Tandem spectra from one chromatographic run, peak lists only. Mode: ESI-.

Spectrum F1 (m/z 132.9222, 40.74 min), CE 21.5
strong (>30%): 115.919
medium (5-30%): 100.932 132.922
weak (<5%): 116.919

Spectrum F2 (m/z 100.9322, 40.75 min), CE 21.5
strong (>30%): 100.932
weak (<5%): 83.929

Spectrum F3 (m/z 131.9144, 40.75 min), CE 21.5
strong (>30%): 115.919
medium (5-30%): 99.924 100.932

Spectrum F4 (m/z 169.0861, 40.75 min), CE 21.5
strong (>30%): 125.096 169.086
medium (5-30%): 71.049 97.064 125.059
weak (<5%): 53.976 89.979 90.072 135.886

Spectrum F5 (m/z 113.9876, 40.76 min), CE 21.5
strong (>30%): 68.994 69.998 97.930
medium (5-30%): 76.077 113.988

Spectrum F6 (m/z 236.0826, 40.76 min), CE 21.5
strong (>30%): 103.919 176.024 178.040
medium (5-30%): 68.937 91.930 145.929 174.009 199.850

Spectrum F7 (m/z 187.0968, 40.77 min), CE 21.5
strong (>30%): 125.096 187.097
medium (5-30%): 158.892 159.893
weak (<5%): 59.012 80.891 97.930 99.924 113.925 115.919 126.099 142.897 143.106 143.898 169.086

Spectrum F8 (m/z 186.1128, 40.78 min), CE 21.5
strong (>30%): 125.096 186.113
medium (5-30%): 142.897 158.892
weak (<5%): 53.015 59.012 59.904 142.094 143.070 169.086

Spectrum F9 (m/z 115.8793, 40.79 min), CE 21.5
strong (>30%): 99.924
medium (5-30%): 115.878

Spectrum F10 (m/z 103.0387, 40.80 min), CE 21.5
strong (>30%): 57.033 71.005 99.924 100.925 103.039
medium (5-30%): 59.012

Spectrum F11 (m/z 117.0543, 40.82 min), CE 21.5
strong (>30%): 99.924
medium (5-30%): 100.924

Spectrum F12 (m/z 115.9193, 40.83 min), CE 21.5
strong (>30%): 115.919
medium (5-30%): 99.924
weak (<5%): 70.390

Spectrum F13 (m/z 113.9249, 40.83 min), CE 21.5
strong (>30%): 113.925
medium (5-30%): 68.994 69.997 97.930

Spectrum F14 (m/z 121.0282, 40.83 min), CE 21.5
strong (>30%): 121.028
medium (5-30%): 94.028

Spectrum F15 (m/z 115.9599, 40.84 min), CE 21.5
strong (>30%): 99.924

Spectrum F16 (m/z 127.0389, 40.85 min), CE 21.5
strong (>30%): 71.207 71.214 71.218 71.221 77.780 83.049

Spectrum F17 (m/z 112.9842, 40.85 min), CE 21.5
strong (>30%): 68.994
medium (5-30%): 112.984
weak (<5%): 70.029

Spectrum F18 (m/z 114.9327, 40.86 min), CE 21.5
strong (>30%): 99.924 114.933
medium (5-30%): 97.930
weak (<5%): 68.994 71.049

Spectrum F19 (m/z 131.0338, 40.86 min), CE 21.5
strong (>30%): 87.044 99.924 113.925
medium (5-30%): 71.069 85.064 131.034
weak (<5%): 52.900 94.993 98.937

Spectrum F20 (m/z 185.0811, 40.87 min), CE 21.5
strong (>30%): 140.899 141.091 156.894 185.081
medium (5-30%): 82.935 113.096 125.096

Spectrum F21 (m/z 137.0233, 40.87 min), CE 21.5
strong (>30%): 93.033 137.023
medium (5-30%): 105.882

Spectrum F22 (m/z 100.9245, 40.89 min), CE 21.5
strong (>30%): 99.924 100.932
medium (5-30%): 100.925
weak (<5%): 100.898 100.963 101.023

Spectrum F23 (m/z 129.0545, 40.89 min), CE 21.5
strong (>30%): 84.937 85.028 99.924 129.054
medium (5-30%): 56.930 87.079

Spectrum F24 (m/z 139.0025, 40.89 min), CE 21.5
strong (>30%): 70.035 70.039 111.007 139.003
medium (5-30%): 52.989 104.992

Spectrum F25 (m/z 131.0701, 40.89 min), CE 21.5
strong (>30%): 99.924 113.925
medium (5-30%): 85.064 87.044 98.938 131.070
weak (<5%): 69.033

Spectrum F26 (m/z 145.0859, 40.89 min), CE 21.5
strong (>30%): 100.932 115.919
medium (5-30%): 101.932 116.919 116.927
weak (<5%): 83.048 99.924 101.060

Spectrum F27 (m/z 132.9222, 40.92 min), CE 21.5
strong (>30%): 115.919
medium (5-30%): 100.932 132.922
weak (<5%): 116.920

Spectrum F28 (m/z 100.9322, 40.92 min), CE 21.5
strong (>30%): 100.932
medium (5-30%): 99.924 100.925
weak (<5%): 100.897 100.903 100.965

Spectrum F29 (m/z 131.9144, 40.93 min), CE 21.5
strong (>30%): 115.919
medium (5-30%): 99.924 100.932
weak (<5%): 70.744

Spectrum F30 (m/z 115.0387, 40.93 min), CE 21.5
strong (>30%): 99.924
medium (5-30%): 97.930
weak (<5%): 68.994

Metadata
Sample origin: Solanum lycopersicum
MS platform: Thermo Q Exactive Plus Orbitrap
Study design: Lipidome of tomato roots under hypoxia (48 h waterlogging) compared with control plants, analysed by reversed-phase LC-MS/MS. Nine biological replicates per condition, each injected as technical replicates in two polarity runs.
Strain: Moneymaker
Method: C30 reversed phase, negative mode
Extract: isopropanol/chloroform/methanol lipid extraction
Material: roots
Treatment: hypoxia (48 h waterlogging)
Data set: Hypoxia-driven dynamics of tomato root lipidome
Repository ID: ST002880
